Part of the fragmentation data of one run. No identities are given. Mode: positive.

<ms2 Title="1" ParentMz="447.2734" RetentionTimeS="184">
<mz>89.056 102.063 123.037 124.078 133.083 146.091 155.095 177.109 181.115 199.120 223.096 235.091 243.156 245.137 261.107 295.101 298.093 326.144 427.239 429.189 444.270 445.223</mz>
<h>8252 6938 2788 4316 10000 4153 7871 8306 2896 2405 2295 2732 2405 2295 3279 2788 2076 2896 2076 2076 2515 7378</h>
</ms2>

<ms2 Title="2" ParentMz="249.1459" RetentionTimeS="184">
<mz>117.085 123.074 143.083 151.038 157.034 162.136 180.003 183.082 191.106 201.962 203.080 205.161 206.942 213.078 220.081 226.048 231.117 232.148 233.141 241.120 245.081 249.145</mz>
<h>310 370 381 334 370 298 381 322 441 298 334 381 441 358 346 310 346 310 346 381 429 10000</h>
</ms2>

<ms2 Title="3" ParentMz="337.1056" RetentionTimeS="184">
<mz>129.072 141.084 149.015 151.033 151.069 153.121 161.135 175.030 191.024 197.067 210.152 223.153 229.254 237.149 239.185 275.150 289.149 295.137 308.202 321.202 335.182 337.104</mz>
<h>84 140 84 86 154 116 113 108 97 84 138 100 127 81 84 84 86 100 84 111 1196 10000</h>
</ms2>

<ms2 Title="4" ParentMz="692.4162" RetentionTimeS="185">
<mz>102.064 131.084 133.082 165.090 177.089 197.117 221.073 221.134 225.131 243.154 249.144 309.169 329.186 335.182 337.103 349.161 367.166 379.175 379.220 407.202 658.262 689.903</mz>
<h>3710 7122 7268 6363 4165 3710 3634 7802 5073 4924 4013 3938 4317 5000 5301 10000 3786 6588 5000 4848 4241 4924</h>
</ms2>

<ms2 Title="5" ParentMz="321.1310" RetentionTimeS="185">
<mz>85.062 99.074 104.108 123.034 149.055 163.025 183.094 198.092 205.083 206.118 220.085 221.151 224.098 227.113 252.119 259.137 270.096 281.160 305.223 319.113 319.158 321.130</mz>
<h>276 258 176 383 232 220 333 195 258 176 176 195 201 339 276 251 176 176 201 1815 553 10000</h>
</ms2>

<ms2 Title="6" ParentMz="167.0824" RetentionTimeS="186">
<mz>81.066 84.956 105.029 106.032 108.084 109.057 120.927 139.014 149.095 151.000 152.026 152.058 153.061 155.106 163.025 165.065 167.081</mz>
<h>392 2192 1272 431 392 489 470 978 548 509 607 1213 568 724 1996 1096 10000</h>
</ms2>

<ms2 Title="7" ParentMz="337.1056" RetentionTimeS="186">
<mz>145.089 162.062 177.059 193.100 195.098 220.123 252.112 253.193 273.157 275.811 280.125 288.850 292.192 303.237 305.135 317.180 319.201 335.107 335.148 335.184 335.232 337.104</mz>
<h>102 87 105 102 120 102 120 93 138 96 126 93 111 90 96 114 111 138 685 865 144 10000</h>
</ms2>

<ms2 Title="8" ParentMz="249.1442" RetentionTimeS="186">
<mz>97.966 105.021 107.046 165.016 166.129 167.124 173.132 179.092 190.027 199.063 205.067 209.051 220.095 227.105 229.103 233.137 238.064 247.079 249.144</mz>
<h>584 539 539 359 450 854 472 696 427 494 494 719 652 562 629 450 719 450 10000</h>
</ms2>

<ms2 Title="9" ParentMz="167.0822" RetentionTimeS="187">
<mz>84.954 105.027 109.058 122.103 123.114 134.027 142.996 149.092 151.113 152.048 157.016 157.046 160.010 163.026 165.074 167.082</mz>
<h>923 1210 605 637 732 1338 510 573 701 1592 541 828 701 892 1528 10000</h>
</ms2>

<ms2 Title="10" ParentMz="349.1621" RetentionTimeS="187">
<mz>109.034 124.125 125.086 180.113 187.078 187.100 191.106 196.054 207.145 211.131 212.137 234.114 272.095 276.202 282.142 289.108 315.189 319.149 331.185 347.151 347.182 349.163</mz>
<h>755 549 549 549 652 515 720 600 600 1562 652 823 652 652 549 755 841 669 1458 635 3396 10000</h>
</ms2>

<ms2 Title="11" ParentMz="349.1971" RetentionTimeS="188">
<mz>99.040 118.087 119.081 120.079 139.073 149.091 151.078 153.085 187.117 193.112 245.130 248.097 279.162 289.065 301.101 309.721 330.243 333.162 341.126 347.144 347.184 349.199</mz>
<h>383 300 275 266 258 358 291 416 366 333 291 250 266 258 283 325 325 350 250 716 1857 10000</h>
</ms2>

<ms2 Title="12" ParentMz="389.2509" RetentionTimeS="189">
<mz>181.043 209.074 210.089 230.098 231.116 251.133 267.046 275.071 307.066 307.103 312.219 333.175 337.107 351.118 357.129 358.112 369.138 373.190 387.142 387.228 387.269 389.253</mz>
<h>370 335 308 432 423 308 335 511 423 379 326 379 634 573 696 379 872 352 423 731 361 10000</h>
</ms2>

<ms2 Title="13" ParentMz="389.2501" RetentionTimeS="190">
<mz>128.114 129.066 137.087 163.064 167.068 183.136 205.081 233.154 235.093 282.089 291.153 303.127 331.674 333.235 338.112 342.178 368.130 369.131 387.147 387.181 387.243 389.252</mz>
<h>240 255 429 342 356 356 305 233 371 284 313 233 240 262 247 233 233 240 320 436 567 10000</h>
</ms2>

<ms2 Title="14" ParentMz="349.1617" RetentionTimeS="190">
<mz>99.068 135.041 139.122 143.033 149.053 181.018 209.074 221.090 227.074 253.093 272.058 275.198 276.223 279.706 289.096 312.225 330.214 331.175 333.206 347.134 347.185 349.163</mz>
<h>192 198 211 192 192 218 245 198 205 271 192 185 198 225 205 251 198 331 337 410 529 10000</h>
</ms2>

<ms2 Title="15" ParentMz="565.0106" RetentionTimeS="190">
<mz>89.052 133.089 144.073 177.108 181.083 191.110 219.117 249.112 249.141 309.166 321.169 327.120 337.104 337.192 338.105 339.114 410.042 425.222 563.208 563.274 563.338 563.374</mz>
<h>3484 1091 2021 3750 1144 1117 1117 2313 1462 1117 1170 1676 10000 1170 4175 1223 1117 1676 1250 4229 2500 1915</h>
</ms2>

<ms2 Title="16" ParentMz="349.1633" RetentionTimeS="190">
<mz>115.051 123.074 125.091 135.079 139.074 151.073 189.091 196.095 207.097 214.183 215.144 233.072 241.097 249.112 271.137 276.093 306.128 333.158 333.204 347.129 347.180 349.162</mz>
<h>123 326 131 187 139 266 119 123 203 123 159 167 127 131 119 139 127 191 370 266 632 10000</h>
</ms2>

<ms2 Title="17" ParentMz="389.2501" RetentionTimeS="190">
<mz>135.074 139.013 142.119 153.062 169.098 171.107 188.067 191.028 191.068 209.081 213.135 235.063 235.098 247.136 307.091 353.176 354.272 355.226 369.279 373.171 387.189 389.251</mz>
<h>491 476 476 519 447 476 462 433 693 823 418 418 592 447 519 476 418 433 491 462 938 10000</h>
</ms2>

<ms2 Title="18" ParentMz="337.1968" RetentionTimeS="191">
<mz>141.111 152.081 181.104 188.087 199.116 201.087 204.082 244.101 263.054 263.134 268.158 273.119 275.194 299.203 301.160 317.092 319.132 319.154 320.152 330.125 335.181 337.198</mz>
<h>196 227 227 219 407 251 227 243 423 266 211 290 227 282 266 266 274 235 337 243 1826 10000</h>
</ms2>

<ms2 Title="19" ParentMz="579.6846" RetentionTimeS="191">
<mz>123.073 124.078 183.115 184.068 191.067 221.131 235.111 253.149 267.157 275.137 289.178 297.111 337.103 365.133 366.140 370.134 397.727 500.301 521.217 577.202 577.260 577.306</mz>
<h>2105 3566 2632 2398 2339 2690 2223 2223 4387 2280 2749 2105 10000 3450 4855 3099 2749 2339 2339 2339 5145 8830</h>
</ms2>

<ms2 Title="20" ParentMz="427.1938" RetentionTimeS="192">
<mz>99.037 125.089 143.102 171.105 207.128 227.122 233.075 237.918 251.124 275.117 303.081 311.222 319.685 331.230 351.223 376.263 389.230 391.210 393.262 407.246 425.223 427.193</mz>
<h>837 1070 496 558 775 651 605 574 558 589 574 574 667 744 512 512 605 682 992 620 2233 10000</h>
</ms2>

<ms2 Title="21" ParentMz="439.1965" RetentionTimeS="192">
<mz>177.091 187.127 191.102 213.040 215.137 223.080 233.076 255.183 263.062 275.060 307.188 323.137 327.188 383.194 387.212 395.252 401.251 436.238 436.277 437.241 437.284 439.192</mz>
<h>787 621 1428 724 745 787 787 807 704 683 662 621 724 662 973 724 724 870 1387 6440 8115 10000</h>
</ms2>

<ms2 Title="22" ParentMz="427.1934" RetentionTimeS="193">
<mz>99.042 111.035 125.091 161.063 184.096 209.074 223.102 228.161 232.140 245.071 249.187 267.154 291.118 341.137 351.209 377.234 383.166 411.245 425.139 425.217 425.256 427.195</mz>
<h>305 313 374 321 344 496 359 313 542 344 466 412 313 359 344 351 443 359 367 2374 1115 10000</h>
</ms2>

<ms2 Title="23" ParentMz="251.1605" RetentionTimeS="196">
<mz>86.060 131.001 149.128 152.068 155.115 169.997 172.078 177.120 193.105 204.073 224.102 230.114 233.152 235.160 236.085 247.079 251.158</mz>
<h>390 711 413 367 665 367 504 551 482 711 596 757 1284 482 619 390 10000</h>
</ms2>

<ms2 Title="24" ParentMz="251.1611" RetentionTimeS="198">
<mz>124.955 149.059 149.093 151.092 164.052 165.099 176.985 189.076 191.087 191.107 204.078 209.076 226.049 229.100 230.106 231.039 233.146 235.166 238.104 241.114 249.148 251.160</mz>
<h>674 593 701 889 809 566 566 755 539 944 539 728 728 1159 755 647 728 728 1186 782 701 10000</h>
</ms2>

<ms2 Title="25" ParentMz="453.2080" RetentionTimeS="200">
<mz>107.081 111.074 127.070 159.062 189.136 209.079 251.083 267.158 268.146 309.167 334.196 335.184 336.184 349.199 377.195 393.222 394.227 433.225 433.268 450.262 451.267 453.210</mz>
<h>316 238 303 232 284 226 348 322 226 226 509 2991 387 303 580 999 380 425 264 735 10000 5127</h>
</ms2>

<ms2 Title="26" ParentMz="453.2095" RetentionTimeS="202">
<mz>149.059 167.067 173.063 183.103 209.120 217.133 235.093 251.119 309.164 310.163 311.051 333.158 335.180 336.181 350.203 351.210 377.192 393.226 433.266 450.263 451.265 453.209</mz>
<h>319 246 365 551 232 259 239 292 1055 279 239 345 1281 385 319 451 252 1241 325 723 10000 6587</h>
</ms2>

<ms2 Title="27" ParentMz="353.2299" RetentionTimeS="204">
<mz>84.041 113.055 155.102 165.090 175.105 209.113 217.086 235.115 236.133 244.122 246.016 260.090 301.222 315.187 322.133 333.172 335.224 349.207 351.177 351.213 351.272 353.230</mz>
<h>293 204 463 300 204 334 211 266 245 211 197 218 197 204 238 197 374 197 306 2042 197 10000</h>
</ms2>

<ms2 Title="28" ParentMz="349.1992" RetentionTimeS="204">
<mz>99.075 129.068 155.104 165.121 173.111 177.079 189.113 195.138 213.146 251.126 258.104 265.238 268.848 277.211 289.143 293.210 295.213 312.251 315.204 331.192 347.144 349.199</mz>
<h>270 212 425 276 379 195 235 258 212 201 189 189 189 356 212 270 316 230 189 310 2084 10000</h>
</ms2>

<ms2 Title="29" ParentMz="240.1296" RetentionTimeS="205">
<mz>105.028 117.087 163.072 164.075</mz>
<h>1788 1093 10000 741</h>
</ms2>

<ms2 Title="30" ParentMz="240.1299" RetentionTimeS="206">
<mz>105.028 117.086 163.072 164.075</mz>
<h>2125 1364 10000 674</h>
</ms2>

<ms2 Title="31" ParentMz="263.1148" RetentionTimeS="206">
<mz>261.109 263.117</mz>
<h>10000 2454</h>
</ms2>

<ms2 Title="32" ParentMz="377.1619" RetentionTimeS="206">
<mz>99.038 105.028 149.056 197.079 206.090 258.100 259.101 295.085 375.178</mz>
<h>201 218 227 1111 247 10000 656 283 585</h>
</ms2>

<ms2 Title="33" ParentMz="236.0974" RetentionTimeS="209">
<mz>93.064 97.096 105.027 115.077 116.072 125.085 126.090 147.072 156.059 163.072 163.103 164.082 165.992 169.057 171.095 174.067 188.055 189.111 199.092 219.122 227.060 234.005</mz>
<h>676 1127 3071 901 676 958 760 1042 1071 10000 817 676 732 704 789 704 901 2057 930 732 3071 1155</h>
</ms2>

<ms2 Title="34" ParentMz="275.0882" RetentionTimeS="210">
<mz>79.046 95.082 101.056 111.084 115.069 121.095 122.073 123.073 135.116 141.093 145.104 157.083 171.031 171.062 189.128 206.072 217.959 229.111 244.111 253.106 269.034 275.089</mz>
<h>612 434 572 710 612 375 592 395 592 414 434 493 533 572 454 730 434 789 493 533 395 10000</h>
</ms2>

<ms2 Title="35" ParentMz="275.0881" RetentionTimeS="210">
<mz>95.080 97.063 123.079 139.986 143.086 154.928 157.079 159.117 164.114 178.963 185.147 199.061 215.097 215.141 217.166 239.172 239.209 254.117 266.077 266.112 267.143 275.085</mz>
<h>798 684 826 741 969 769 997 627 826 883 684 969 883 997 997 940 854 854 826 969 1482 10000</h>
</ms2>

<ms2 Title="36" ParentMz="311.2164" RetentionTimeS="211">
<mz>99.039 99.077 123.084 137.090 149.055 153.089 155.104 176.112 181.120 209.053 211.134 223.129 237.144 250.132 276.197 277.219 291.193 293.213 294.212 309.162 309.209 311.216</mz>
<h>1382 2250 1572 1437 2059 2737 1437 1490 1138 2059 1653 1815 1409 1084 2006 1490 3279 10000 2791 1193 2466 2656</h>
</ms2>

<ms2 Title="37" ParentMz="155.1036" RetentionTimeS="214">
<mz>81.027 81.065 83.083 85.025 85.061 87.076 93.062 95.045 95.082 97.057 99.037 109.057 109.096 110.099 113.958 114.035 114.968 127.113 137.054 137.091 144.058 155.105</mz>
<h>303 281 236 281 258 348 460 505 528 213 213 258 10000 247 303 415 303 326 314 4443 258 3794</h>
</ms2>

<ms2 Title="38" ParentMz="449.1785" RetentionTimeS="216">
<mz>133.061 139.109 171.098 181.050 203.131 225.109 227.122 241.142 245.140 247.135 259.153 271.203 333.096 351.215 397.252 411.230 412.239 429.245 430.251 447.237 447.270 449.178</mz>
<h>965 249 190 167 407 158 657 1261 437 161 433 167 509 200 194 486 217 1887 788 896 643 10000</h>
</ms2>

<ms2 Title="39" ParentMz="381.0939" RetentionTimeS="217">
<mz>93.065 107.092 123.034 145.066 155.108 181.113 197.041 209.110 233.075 239.091 243.137 246.118 262.103 265.091 277.152 293.119 327.149 329.162 362.246 379.174 379.207 381.092</mz>
<h>312 357 268 276 294 562 268 446 2471 276 276 330 285 276 375 294 366 348 285 562 1151 10000</h>
</ms2>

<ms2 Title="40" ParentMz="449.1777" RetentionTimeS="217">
<mz>133.059 137.056 139.109 171.097 203.129 227.126 233.074 241.142 245.133 249.116 259.151 305.173 333.094 335.094 351.215 411.239 413.240 429.248 430.242 447.231 447.265 449.177</mz>
<h>253 87 133 121 84 482 86 189 414 91 220 92 771 94 138 267 89 690 188 468 309 10000</h>
</ms2>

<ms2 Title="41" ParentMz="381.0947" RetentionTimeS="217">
<mz>99.038 105.067 114.059 139.110 166.118 167.106 171.117 189.083 193.121 199.133 201.126 206.124 215.186 219.113 233.079 235.213 247.032 265.138 321.165 379.178 379.204 381.095</mz>
<h>575 505 662 505 505 1063 732 523 679 505 697 523 558 558 2612 505 679 697 523 1586 1725 10000</h>
</ms2>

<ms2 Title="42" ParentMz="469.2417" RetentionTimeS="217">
<mz>120.081 127.107 159.115 183.103 225.109 239.126 261.109 295.151 296.173 311.151 325.196 353.077 405.198 431.248 433.257 451.263 452.225 454.235 466.235 466.279 467.262 469.242</mz>
<h>458 520 471 545 954 830 1525 471 471 545 533 471 458 434 458 508 434 483 1499 458 3049 10000</h>
</ms2>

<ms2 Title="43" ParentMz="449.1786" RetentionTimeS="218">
<mz>149.055 153.086 163.072 171.099 183.098 189.109 223.086 229.058 233.076 241.142 245.136 259.152 261.105 290.162 333.095 351.212 411.247 429.247 431.238 447.182 447.234 449.178</mz>
<h>142 126 289 97 138 105 103 109 142 155 210 97 113 95 398 212 165 509 120 113 955 10000</h>
</ms2>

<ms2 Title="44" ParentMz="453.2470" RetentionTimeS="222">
<mz>97.060 133.095 141.089 151.032 187.135 201.080 209.107 267.123 268.144 283.020 309.095 362.651 433.250 435.278 436.284 450.180 450.249 451.141 451.238 451.269 451.305 453.246</mz>
<h>522 455 522 468 468 549 763 629 509 589 495 509 549 790 776 643 736 1191 2329 3601 1151 10000</h>
</ms2>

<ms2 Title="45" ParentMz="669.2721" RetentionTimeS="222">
<mz>185.116 223.129 227.146 228.158 231.139 337.104 338.110 353.100 354.100 381.200 385.150 549.230 550.229 609.246 610.260 665.379 666.364 666.436 667.268 667.337 667.420 669.272</mz>
<h>385 408 348 401 348 998 657 2510 673 340 340 1511 408 3105 824 355 469 431 393 1414 348 10000</h>
</ms2>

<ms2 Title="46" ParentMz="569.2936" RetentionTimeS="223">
<mz>133.095 149.058 177.057 209.119 227.124 241.119 245.138 251.122 261.109 361.160 383.191 395.199 423.198 441.208 483.235 555.284 565.361 566.327 566.379 567.287 567.321 569.295</mz>
<h>406 389 381 466 601 389 508 542 627 415 449 762 406 415 406 398 398 584 1803 1168 1398 10000</h>
</ms2>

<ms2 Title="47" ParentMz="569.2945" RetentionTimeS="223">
<mz>99.038 143.101 167.068 167.103 183.100 213.114 251.136 270.119 307.187 309.173 339.180 351.164 366.239 381.200 403.204 537.341 552.318 566.299 566.373 567.311 567.376 569.295</mz>
<h>689 544 845 567 622 533 489 433 467 433 522 444 489 656 500 567 456 922 2932 2556 767 10000</h>
</ms2>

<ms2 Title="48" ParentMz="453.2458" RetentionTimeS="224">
<mz>123.045 131.081 139.075 163.068 167.106 221.148 227.129 234.767 240.117 241.133 304.097 333.093 333.200 334.166 355.169 364.690 391.273 393.227 450.258 451.218 451.267 453.247</mz>
<h>405 597 354 324 415 324 364 385 344 354 324 364 415 374 415 405 385 374 648 1691 3726 10000</h>
</ms2>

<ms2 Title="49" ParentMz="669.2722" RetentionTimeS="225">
<mz>165.092 169.100 199.092 227.141 274.271 287.175 309.145 337.105 337.199 338.106 351.212 353.100 354.106 429.190 489.208 549.230 550.230 609.255 610.250 611.266 667.331 669.273</mz>
<h>165 283 359 303 214 171 161 1921 356 389 178 1753 254 247 300 534 448 1954 1005 300 847 10000</h>
</ms2>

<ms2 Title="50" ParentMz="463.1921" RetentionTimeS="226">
<mz>121.100 127.071 149.053 153.086 165.090 244.094 249.162 251.124 252.083 255.163 276.199 279.131 290.174 305.163 316.139 347.112 369.173 425.262 461.178 461.245 461.296 463.194</mz>
<h>129 129 202 215 129 143 143 146 139 174 139 146 143 129 188 348 129 188 170 1109 515 10000</h>
</ms2>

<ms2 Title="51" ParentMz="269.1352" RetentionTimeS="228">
<mz>97.074 127.069 131.047 159.077 185.034 187.146 201.050 208.177 215.058 216.139 220.070 227.057 247.125 250.139 250.202 251.160 251.204 255.137 257.066 267.150 267.262 269.134</mz>
<h>791 561 969 536 561 663 587 638 561 1046 612 638 561 714 612 1224 1021 816 587 816 688 10000</h>
</ms2>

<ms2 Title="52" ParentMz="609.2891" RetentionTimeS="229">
<mz>149.057 245.138 251.129 267.157 293.170 329.665 335.212 337.100 347.189 366.139 401.257 415.236 447.229 489.188 507.218 549.228 550.223 606.279 606.369 607.305 607.342 609.284</mz>
<h>676 312 416 379 364 446 334 1070 349 505 401 334 424 371 334 1055 490 416 803 1493 1353 10000</h>
</ms2>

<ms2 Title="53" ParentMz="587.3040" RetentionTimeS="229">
<mz>139.072 213.111 227.140 287.167 293.211 337.102 338.102 351.207 371.213 381.188 383.206 396.201 399.205 413.227 467.222 569.302 571.299 571.323 583.325 584.310 585.234 585.310</mz>
<h>445 1023 1392 587 540 654 890 445 474 445 521 720 635 616 493 1477 502 578 521 10000 814 2472</h>
</ms2>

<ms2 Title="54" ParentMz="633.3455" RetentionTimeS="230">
<mz>155.103 163.110 171.097 189.113 227.127 245.132 298.271 313.223 316.286 319.210 399.237 415.230 416.236 427.234 445.242 569.333 570.334 595.341 597.344 613.354 615.335 631.344</mz>
<h>2080 1920 3120 2747 10000 2294 2107 1813 3333 1866 4534 5225 3467 5225 7412 4746 2908 2373 2561 1840 4746 3787</h>
</ms2>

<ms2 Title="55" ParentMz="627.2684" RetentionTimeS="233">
<mz>125.091 193.127 199.144 209.044 214.121 227.125 231.050 311.137 439.160 451.203 453.183 457.177 469.236 542.017 613.363 624.035 624.304 625.035 625.238 625.250 625.320 627.271</mz>
<h>1444 1378 1028 1006 1160 1904 984 1050 1292 1028 1182 1028 1334 1050 1204 8687 2605 1050 2057 2319 5557 10000</h>
</ms2>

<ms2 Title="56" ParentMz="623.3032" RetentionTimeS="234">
<mz>269.934 274.930 331.956 337.103 393.968 435.198 437.215 455.984 475.997 477.986 540.004 558.016 620.379 621.294 621.412 623.304</mz>
<h>400 424 449 473 404 446 616 577 488 1043 2154 926 466 506 1571 10000</h>
</ms2>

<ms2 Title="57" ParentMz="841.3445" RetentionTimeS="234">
<mz>165.087 183.099 221.130 277.145 279.172 303.135 339.198 411.250 453.254 661.294 663.271 721.303 722.315 723.320 781.327 782.330 783.314 783.372 837.372 837.478 839.424 841.344</mz>
<h>168 168 244 180 204 172 304 184 188 388 188 908 296 168 1793 544 196 192 244 172 272 10000</h>
</ms2>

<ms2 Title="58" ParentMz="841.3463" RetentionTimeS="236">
<mz>167.104 183.110 253.121 279.173 339.196 399.220 481.222 484.282 541.248 542.245 601.260 661.281 662.288 721.301 722.313 781.324 782.330 783.322 837.381 837.419 839.446 841.346</mz>
<h>105 98 94 163 356 135 136 96 140 105 274 175 138 482 294 2040 652 219 100 100 238 10000</h>
</ms2>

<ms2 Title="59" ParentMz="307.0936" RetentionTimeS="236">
<mz>113.053 136.085 158.993 165.092 179.104 182.053 195.104 209.050 222.095 227.059 227.114 242.152 245.068 263.081 264.160 283.134 288.195 289.180 291.195 301.096 305.163 307.091</mz>
<h>403 403 334 320 445 487 389 348 376 1196 487 362 1196 1586 376 320 334 473 612 431 1099 10000</h>
</ms2>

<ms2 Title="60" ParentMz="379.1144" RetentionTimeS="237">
<mz>145.097 149.132 166.097 168.137 173.094 183.096 196.083 209.116 218.110 223.119 257.073 262.152 265.187 275.122 290.921 317.207 339.166 359.215 363.225 377.191 377.225 379.116</mz>
<h>540 524 555 508 793 508 476 667 698 698 508 968 508 460 492 778 444 667 492 1031 1793 10000</h>
</ms2>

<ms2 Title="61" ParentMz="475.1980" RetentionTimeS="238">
<mz>89.054 107.079 117.089 131.078 149.019 149.055 150.056 163.073 164.079 193.082 207.062 233.087 239.163 293.180 355.157 415.187 416.191 459.303 473.246 473.294 473.343 475.203</mz>
<h>972 804 1047 804 1196 10000 1290 6113 1159 1794 916 1010 822 953 1084 1981 785 822 1103 1664 1327 8057</h>
</ms2>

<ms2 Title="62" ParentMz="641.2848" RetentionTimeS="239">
<mz>209.044 227.058 227.126 241.139 245.069 263.083 263.119 283.176 337.104 435.235 453.178 454.182 471.189 623.347 624.337 638.315 638.351 638.387 639.332 639.384 639.434 641.284</mz>
<h>580 1031 1520 433 994 571 470 442 1188 1031 4060 985 1437 709 414 461 782 516 2118 589 608 10000</h>
</ms2>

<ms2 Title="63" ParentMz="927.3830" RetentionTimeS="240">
<mz>97.096 181.100 194.100 209.119 305.188 365.209 485.248 509.211 568.251 627.218 627.267 747.325 748.328 807.344 808.339 867.362 868.361 869.366 889.422 923.512 925.366 927.385</mz>
<h>133 171 118 163 138 244 128 123 148 131 131 457 171 500 158 1733 349 216 148 138 136 10000</h>
</ms2>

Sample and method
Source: Homo sapiens
Acquired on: maXis
Study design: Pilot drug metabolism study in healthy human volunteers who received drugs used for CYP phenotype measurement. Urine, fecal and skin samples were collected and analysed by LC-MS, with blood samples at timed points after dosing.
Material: skin
Clinical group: healthy
Dataset: DrugMetabolism
